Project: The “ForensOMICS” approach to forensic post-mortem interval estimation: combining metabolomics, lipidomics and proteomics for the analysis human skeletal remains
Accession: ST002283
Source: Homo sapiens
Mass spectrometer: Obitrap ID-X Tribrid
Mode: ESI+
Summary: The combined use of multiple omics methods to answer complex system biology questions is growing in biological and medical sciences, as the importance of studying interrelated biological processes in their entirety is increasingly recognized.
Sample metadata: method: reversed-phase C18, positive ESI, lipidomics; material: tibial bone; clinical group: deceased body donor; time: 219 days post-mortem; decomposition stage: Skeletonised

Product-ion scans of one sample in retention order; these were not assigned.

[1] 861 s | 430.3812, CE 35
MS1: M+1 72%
masses: [90.9764, 136.0882, 164.0828, 165.0907, 186.2339, 201.1361, 311.2941, 430.3802]
heights: [12, 8, 32, 100, 6, 6, 12, 94]

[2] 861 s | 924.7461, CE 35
masses: [164.0826, 165.0905, 205.1215, 430.3800, 592.5844, 889.8718]
heights: [14, 23, 4, 100, 2, 5]

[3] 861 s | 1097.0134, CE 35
masses: [107.0853, 119.0856, 121.1006, 135.1166, 149.1315, 169.9783, 201.1176, 210.9511, 218.9235, 236.9837, 272.7317, 286.9439, 474.0579, 480.1625, 557.6969, 620.5052, 707.0052, 749.6076]
heights: [90, 75, 100, 76, 64, 66, 68, 73, 73, 73, 84, 78, 86, 78, 79, 93, 89, 85]

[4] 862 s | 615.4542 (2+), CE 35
masses: [133.0858, 149.9827, 163.2508, 173.4628, 177.1118, 255.0951, 257.4690, 307.9336, 313.3234, 334.7591, 340.9115, 350.5529, 418.2622, 608.4448, 617.4056, 617.5800, 691.1277, 934.7587]
heights: [10, 5, 6, 100, 6, 6, 6, 6, 6, 7, 5, 6, 7, 8, 23, 18, 7, 7]

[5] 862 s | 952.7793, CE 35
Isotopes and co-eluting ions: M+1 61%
masses: [164.0826, 165.0904, 308.0936, 312.2645, 371.1800, 400.0259, 430.3800, 616.8281, 693.4393, 778.9412]
heights: [14, 21, 2, 3, 2, 2, 100, 3, 3, 3]

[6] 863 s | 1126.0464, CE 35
masses: [110.0431, 117.0904, 119.1359, 121.0565, 133.0852, 152.8390, 157.0797, 178.8416, 234.1350, 254.7734, 278.7552, 406.4659, 512.3481, 553.6485, 569.8857, 624.2798, 641.2725, 921.4713]
heights: [37, 37, 36, 34, 100, 41, 43, 46, 51, 48, 47, 64, 54, 54, 59, 52, 53, 51]

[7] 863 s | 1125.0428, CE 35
masses: [115.0421, 133.0856, 177.1114, 187.8450, 194.9750, 239.2451, 341.3407, 439.9528, 520.2423, 788.4985, 1107.8013]
heights: [21, 100, 84, 34, 34, 37, 45, 37, 35, 46, 73]

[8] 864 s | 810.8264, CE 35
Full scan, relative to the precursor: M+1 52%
masses: [94.8548, 296.1425, 356.4000, 537.4841, 537.5244, 551.5010, 565.5545, 624.4116, 692.5771, 732.1188, 788.0436]
heights: [3, 6, 6, 12, 14, 13, 100, 7, 6, 6, 8]

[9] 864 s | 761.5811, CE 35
masses: [89.0594, 90.0634, 103.0386, 109.0777, 129.1700, 133.0855, 140.9500, 162.0515, 177.1118, 205.9769, 211.0764, 356.0448, 365.1700, 509.0255, 528.4046, 658.2079, 761.5853]
heights: [100, 28, 47, 48, 44, 92, 47, 51, 54, 61, 56, 62, 66, 61, 62, 71, 86]

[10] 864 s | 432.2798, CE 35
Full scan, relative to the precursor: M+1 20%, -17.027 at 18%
masses: [71.0854, 89.0595, 133.0854, 157.1019, 178.0089, 194.9385, 268.2468]
heights: [54, 100, 47, 43, 42, 44, 47]

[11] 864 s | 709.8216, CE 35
masses: [87.0441, 89.0601, 133.0864, 327.0792, 328.0832, 383.1439, 384.1476, 428.3593, 439.2050, 440.2097, 495.2698, 496.2735, 551.3335, 552.3356, 607.3970, 608.3983, 648.5681, 664.4619]
heights: [7, 21, 15, 16, 12, 12, 18, 7, 21, 29, 33, 64, 20, 45, 10, 50, 7, 100]

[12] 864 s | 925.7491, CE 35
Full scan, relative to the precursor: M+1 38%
masses: [132.8409, 135.1770, 136.8325, 143.9668, 160.8113, 164.0825, 165.0905, 166.0937, 205.1221, 429.3696, 430.3799, 431.3832, 714.7187]
heights: [2, 2, 3, 2, 2, 20, 36, 6, 3, 5, 100, 89, 3]

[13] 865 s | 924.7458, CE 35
masses: [133.0855, 164.0826, 165.0905, 205.1216, 429.3719, 430.3801]
heights: [2, 9, 20, 3, 3, 100]

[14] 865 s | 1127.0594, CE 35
masses: [107.0853, 109.1009, 118.8980, 119.0850, 121.1009, 135.1165, 137.1320, 147.1169, 149.1321, 191.8289, 193.8421, 218.9464]
heights: [87, 85, 36, 48, 100, 75, 41, 46, 52, 51, 43, 47]

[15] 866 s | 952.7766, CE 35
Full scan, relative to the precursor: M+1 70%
masses: [137.0972, 164.0827, 165.0909, 327.9138, 430.3803, 503.3945, 736.7308, 898.2553]
heights: [3, 10, 17, 4, 100, 5, 5, 4]

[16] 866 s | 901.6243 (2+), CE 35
masses: [148.8425, 169.2018, 173.4547, 173.4639, 190.0836, 495.3222, 525.7853, 542.2523, 597.1221, 603.5325, 755.4936, 888.7880]
heights: [12, 13, 29, 100, 16, 16, 16, 15, 16, 88, 19, 19]

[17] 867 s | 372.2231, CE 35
masses: [69.0975, 89.0596, 98.8511, 106.0648, 114.1450, 133.0853, 198.8721, 209.2230, 257.1985, 322.1399, 327.2009, 358.2527]
heights: [47, 67, 48, 100, 47, 86, 47, 49, 56, 56, 54, 47]

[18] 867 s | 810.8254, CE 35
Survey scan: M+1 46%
masses: [102.8831, 104.0338, 104.9700, 121.9113, 161.9647, 166.0792, 169.1968, 179.1786, 202.1014, 285.0638, 298.3605, 537.4864, 565.5547, 573.9890, 781.1530, 799.5419]
heights: [5, 5, 7, 7, 7, 6, 6, 7, 8, 10, 9, 18, 100, 9, 11, 11]

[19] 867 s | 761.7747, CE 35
masses: [89.0594, 96.0366, 133.0856, 144.1012, 274.0318, 744.5115, 761.7714]
heights: [6, 2, 6, 2, 3, 4, 100]

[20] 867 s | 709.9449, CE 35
masses: [89.0601, 133.0865, 177.1125, 327.0792, 328.0826, 383.1440, 384.1467, 439.2054, 440.2097, 495.2694, 496.2724, 551.3337, 552.3352, 608.3992, 630.0769, 664.4619, 666.0829, 679.6195]
heights: [37, 26, 12, 11, 15, 26, 24, 25, 47, 50, 89, 10, 57, 59, 11, 100, 11, 10]

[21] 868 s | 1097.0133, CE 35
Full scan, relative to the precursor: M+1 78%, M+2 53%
masses: [105.0698, 107.0850, 109.1006, 113.0577, 121.1007, 125.0377, 133.0853, 135.1168, 147.1162, 178.0022, 199.0382, 224.1740, 239.0208, 305.1972]
heights: [36, 100, 86, 39, 89, 42, 98, 73, 56, 57, 57, 66, 61, 70]

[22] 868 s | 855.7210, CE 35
masses: [108.9757, 123.0090, 127.0338, 128.9171, 139.9423, 144.0931, 149.1963, 210.1680, 227.0166, 322.2011, 323.1268, 325.1433, 578.7672, 589.4236, 653.0604, 767.5955, 819.8127, 855.7213]
heights: [4, 5, 5, 5, 5, 5, 6, 8, 6, 7, 19, 12, 7, 12, 7, 8, 7, 100]

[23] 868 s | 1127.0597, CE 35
masses: [107.0853, 109.1008, 119.0851, 121.1007, 123.1167, 133.1006, 135.1164, 137.1321, 147.1162, 161.1319, 163.1477, 173.1322, 189.1637, 299.9270, 300.7159, 381.7260, 768.6639, 968.0580]
heights: [54, 90, 45, 80, 100, 39, 96, 47, 37, 49, 41, 39, 50, 37, 43, 38, 46, 50]

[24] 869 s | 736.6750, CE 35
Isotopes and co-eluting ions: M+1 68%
masses: [88.1063, 97.0183, 98.0415, 108.0207, 109.8661, 113.9071, 130.9875, 132.1736, 136.9175, 229.9834, 235.8449, 321.2992, 368.1814, 736.6754]
heights: [1, 1, 1, 1, 1, 1, 1, 1, 1, 1, 1, 1, 1, 100]

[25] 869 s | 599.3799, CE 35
masses: [87.0438, 89.0595, 103.0386, 133.0853, 299.8030, 390.9598, 427.2639]
heights: [40, 100, 34, 69, 35, 36, 33]

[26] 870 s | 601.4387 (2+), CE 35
masses: [115.3811, 122.9813, 124.2799, 129.0609, 133.0854, 173.4573, 173.4666, 178.1147, 212.8334, 221.1376, 242.7327, 328.3253, 398.5227, 417.2603, 572.0632, 758.8581, 827.2736]
heights: [8, 9, 8, 9, 61, 100, 34, 14, 12, 13, 11, 12, 16, 31, 16, 14, 14]

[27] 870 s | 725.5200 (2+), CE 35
masses: [125.1389, 133.0854, 140.6047, 143.2173, 146.0305, 163.2877, 169.2446, 173.4557, 173.4653, 213.9030, 491.5088, 727.6796, 950.0200, 957.9284]
heights: [10, 45, 10, 10, 9, 12, 12, 83, 100, 14, 15, 47, 15, 17]

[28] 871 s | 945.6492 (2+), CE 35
masses: [150.2926, 154.4808, 158.9393, 173.4541, 173.4641, 180.3854, 208.5978, 227.4693, 258.4526, 336.1362, 368.2145, 452.6270, 642.9487, 662.5995, 1115.9990, 1201.7595, 1535.7045, 1595.7612]
heights: [7, 7, 9, 33, 100, 7, 8, 8, 9, 8, 9, 10, 8, 9, 10, 9, 11, 12]

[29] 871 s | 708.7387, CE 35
masses: [89.0597, 112.8440, 133.0859, 196.8465, 227.2007, 242.9323, 277.2159, 327.0781, 383.1415, 439.2036, 495.2663, 548.8986, 551.3273, 607.3902, 662.2878, 663.4530, 691.4623, 708.7367]
heights: [1, 1, 2, 1, 3, 1, 1, 6, 13, 20, 34, 1, 18, 21, 1, 33, 2, 100]

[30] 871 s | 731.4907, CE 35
masses: [89.0600, 121.0737, 133.0863, 149.0327, 225.9326, 254.8085, 255.2103, 316.0502, 376.3855, 635.2036, 709.2387]
heights: [100, 45, 75, 46, 53, 44, 48, 47, 48, 49, 51]

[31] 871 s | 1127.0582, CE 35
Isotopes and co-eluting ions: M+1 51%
masses: [109.1009, 123.1168, 165.9418, 186.8878, 216.8521, 229.1731, 255.8249, 309.8077, 606.8666, 626.8000, 731.0032]
heights: [74, 74, 83, 76, 85, 80, 80, 91, 84, 100, 93]

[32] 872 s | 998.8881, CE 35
masses: [117.1011, 139.8729, 204.9130, 214.1093, 223.1496, 235.7531, 295.8499, 326.3401, 416.6832, 472.7313, 516.0977, 645.5851, 686.0294, 705.4039, 735.0284, 998.8885]
heights: [11, 11, 13, 14, 16, 15, 16, 18, 15, 16, 15, 15, 16, 16, 16, 100]

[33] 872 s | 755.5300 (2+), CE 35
masses: [147.3406, 147.3503, 147.3589, 147.3694, 147.3788, 173.4536, 173.4626, 277.1674, 281.8656, 396.7885, 487.3275, 487.3741, 620.4201, 689.9899, 713.0709, 757.7263, 868.2951, 1014.1002]
heights: [19, 22, 47, 15, 15, 23, 100, 15, 15, 17, 16, 14, 15, 16, 16, 48, 19, 16]

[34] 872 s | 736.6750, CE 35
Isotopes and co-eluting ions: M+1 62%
masses: [242.0183, 363.3153, 386.8464, 412.7840, 541.1230, 659.7312, 736.6754]
heights: [1, 1, 1, 1, 1, 1, 100]

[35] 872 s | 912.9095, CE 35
masses: [95.0851, 113.9703, 123.1161, 135.1164, 197.9849, 217.1675, 300.9242, 332.6614, 447.2073, 569.1165, 597.8325, 824.1539, 877.8702]
heights: [59, 38, 64, 53, 58, 52, 64, 72, 63, 78, 70, 72, 100]

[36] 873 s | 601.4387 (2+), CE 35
masses: [133.0854, 134.0887, 147.3315, 147.3398, 147.3504, 147.3606, 147.3699, 173.4583, 173.4673, 177.1119, 178.1145, 268.2668, 293.0856, 302.0238, 310.1003, 410.7528, 416.2582, 944.8038]
heights: [84, 14, 17, 19, 26, 43, 15, 100, 19, 24, 15, 18, 14, 15, 14, 15, 18, 15]

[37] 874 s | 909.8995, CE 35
masses: [95.0852, 97.1010, 109.1007, 121.1008, 123.1163, 133.0853, 252.1722, 258.8006, 340.2578, 353.0137, 608.5665, 845.8885, 873.8654, 891.8870]
heights: [80, 41, 50, 30, 32, 50, 31, 29, 30, 30, 49, 39, 38, 100]

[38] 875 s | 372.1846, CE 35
masses: [73.0283, 89.0595, 106.0649, 133.0854, 193.0997, 210.1488, 223.1889, 235.0610, 269.2672, 270.1878, 303.8234, 308.1400, 352.9098, 372.1843]
heights: [22, 17, 20, 10, 10, 8, 10, 8, 13, 10, 8, 10, 11, 100]

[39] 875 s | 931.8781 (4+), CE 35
masses: [158.0822, 173.4614, 183.0222, 192.6662, 271.5898, 292.8647, 399.6701, 411.8350, 615.7587, 653.2656, 678.9495, 931.8787, 1250.8170, 1258.0493, 1898.7883]
heights: [2, 35, 2, 2, 2, 2, 2, 2, 2, 2, 3, 100, 2, 2, 2]

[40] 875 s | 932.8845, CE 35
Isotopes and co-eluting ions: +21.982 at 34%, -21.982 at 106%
masses: [101.9302, 120.8632, 147.9486, 162.0686, 182.8507, 266.1801, 583.7780, 643.4226, 645.6169, 850.6744, 932.8824]
heights: [4, 3, 4, 4, 4, 4, 5, 4, 5, 5, 100]

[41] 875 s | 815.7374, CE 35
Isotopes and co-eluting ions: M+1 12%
masses: [129.1128, 141.8839, 161.1426, 164.1598, 165.0907, 183.2379, 267.7700, 284.2395, 304.6865, 368.9175, 530.4114, 531.4102, 532.4147, 639.8965, 797.7159, 798.7100, 815.7361]
heights: [1, 1, 1, 1, 1, 1, 1, 1, 1, 1, 2, 3, 4, 1, 2, 37, 100]

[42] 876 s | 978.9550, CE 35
masses: [98.9119, 101.0732, 109.1005, 140.8549, 142.0457, 183.1150, 187.9431, 190.0607, 206.9866, 210.1242, 216.9834, 233.9603, 264.2678, 943.9192]
heights: [27, 31, 41, 45, 48, 52, 58, 63, 48, 52, 61, 60, 56, 100]

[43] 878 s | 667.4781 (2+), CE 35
masses: [121.6970, 122.5862, 128.0111, 132.0318, 132.4539, 133.0856, 133.8478, 134.4243, 136.2464, 146.6666, 173.4625, 177.1113, 206.1772, 283.1763, 350.5097, 455.9963, 1142.8094]
heights: [9, 8, 10, 10, 10, 55, 11, 9, 10, 12, 100, 21, 16, 15, 14, 14, 17]

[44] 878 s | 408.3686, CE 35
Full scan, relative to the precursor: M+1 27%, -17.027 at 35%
masses: [73.9363, 89.0596, 90.0630, 112.1254, 133.0856, 195.1224, 295.7006, 300.7380]
heights: [29, 73, 38, 38, 44, 100, 29, 31]

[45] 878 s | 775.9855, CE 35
masses: [89.0594, 111.0910, 125.8416, 133.0855, 161.2020, 177.1115, 179.8537, 180.1712, 221.1379]
heights: [98, 57, 38, 92, 54, 100, 58, 52, 60]

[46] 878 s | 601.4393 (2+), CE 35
masses: [110.6207, 111.5837, 117.0906, 133.0856, 134.0889, 173.4540, 173.4635, 177.1120, 195.6905, 199.1152, 242.7356, 345.9337, 416.2553, 417.2586, 468.0770, 585.4517, 693.8789, 964.5157]
heights: [6, 6, 7, 31, 12, 21, 100, 15, 6, 6, 7, 7, 7, 14, 7, 8, 7, 8]

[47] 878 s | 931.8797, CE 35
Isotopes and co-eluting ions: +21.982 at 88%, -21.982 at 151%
masses: [101.9749, 132.9488, 133.0856, 191.9903, 288.2650, 298.2721, 340.7110, 419.3401, 436.4930, 582.6851, 664.2059, 931.8788]
heights: [2, 3, 3, 4, 4, 4, 5, 5, 5, 5, 5, 100]

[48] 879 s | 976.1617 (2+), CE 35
masses: [167.9068, 173.4569, 173.4664, 188.1577, 202.6351, 208.5139, 230.6181, 281.6357, 376.2213, 492.7276, 583.2138, 676.6281, 976.1595, 1033.4917, 1056.2941, 1112.0471, 1128.9298, 1267.5184]
heights: [8, 100, 50, 8, 8, 8, 8, 8, 10, 8, 10, 10, 12, 8, 10, 9, 10, 9]

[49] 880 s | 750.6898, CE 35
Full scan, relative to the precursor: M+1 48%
masses: [183.8542, 219.2145, 266.7750, 583.9936, 684.6489, 709.3828, 750.6899]
heights: [1, 1, 1, 1, 1, 1, 100]

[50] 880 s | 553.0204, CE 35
masses: [72.9999, 89.0595, 99.0452, 133.0856, 148.9046, 180.9046, 264.9860, 331.3889, 436.8139, 459.1617, 535.4563]
heights: [25, 100, 27, 61, 29, 28, 27, 42, 30, 31, 46]

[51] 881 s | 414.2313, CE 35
masses: [90.9762, 106.0649, 118.0735, 126.8773, 154.8764, 301.7920, 328.3478, 414.2312]
heights: [9, 15, 9, 10, 9, 10, 9, 100]

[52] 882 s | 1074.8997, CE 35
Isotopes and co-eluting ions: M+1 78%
masses: [107.0850, 108.9206, 121.1009, 134.1243, 135.8889, 147.1168, 187.0746, 188.2304, 398.1259, 433.7451, 495.3528, 997.7874]
heights: [62, 46, 57, 50, 55, 82, 95, 77, 75, 73, 90, 100]

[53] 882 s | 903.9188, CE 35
masses: [95.0852, 114.0787, 144.8714, 145.0941, 150.8157, 241.8963, 272.9294, 325.3433, 603.5342, 850.8729, 868.8879]
heights: [36, 34, 37, 40, 38, 45, 45, 48, 59, 100, 96]

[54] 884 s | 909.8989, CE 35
masses: [94.9706, 95.0850, 133.0857, 136.8491, 153.9231, 159.1142, 211.0516, 386.7581, 411.1765, 509.3407, 719.5518]
heights: [25, 30, 100, 39, 44, 40, 48, 52, 44, 44, 61]

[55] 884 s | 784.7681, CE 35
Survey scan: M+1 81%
masses: [111.8506, 347.1122, 664.9388, 784.7677]
heights: [2, 2, 2, 100]

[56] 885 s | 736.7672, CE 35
masses: [115.9932, 116.9871, 119.8642, 136.1293, 259.1547, 374.0794, 481.3108, 736.7693]
heights: [2, 2, 2, 2, 3, 3, 3, 100]

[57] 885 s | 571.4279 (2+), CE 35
masses: [133.0855, 134.0890, 173.4581, 173.4676, 177.1117, 178.1152, 371.2281, 372.2320, 373.2332, 415.2522, 476.3148, 482.8510, 500.0399, 554.3539, 555.4356, 573.3629, 642.0511, 785.4836]
heights: [46, 12, 100, 24, 16, 9, 16, 18, 21, 9, 8, 8, 7, 9, 22, 40, 8, 7]

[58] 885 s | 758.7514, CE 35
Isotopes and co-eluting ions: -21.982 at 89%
masses: [88.9509, 112.9571, 142.1027, 214.8849, 327.0891, 349.8642, 370.3733, 373.0322, 405.1163, 448.9496, 564.7485, 675.6115, 755.0631, 758.7516]
heights: [1, 1, 2, 2, 2, 3, 3, 3, 2, 3, 2, 3, 3, 100]

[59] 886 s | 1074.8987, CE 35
masses: [105.0690, 138.1312, 148.9988, 149.1321, 157.1255, 170.9079, 183.9238, 187.0745, 224.0978, 649.7165, 771.5805, 1039.5410]
heights: [36, 46, 46, 63, 46, 48, 48, 100, 46, 59, 73, 65]

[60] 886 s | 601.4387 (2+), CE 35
masses: [133.0855, 173.4606, 177.1115, 199.1257, 211.4514, 231.3232, 312.7884, 325.5654, 417.2600, 456.9433, 509.7208, 528.3312, 628.6111, 706.9938, 724.3843, 832.3707, 902.3024, 1085.2614]
heights: [41, 100, 16, 11, 11, 13, 11, 13, 20, 12, 13, 11, 15, 12, 11, 11, 11, 12]
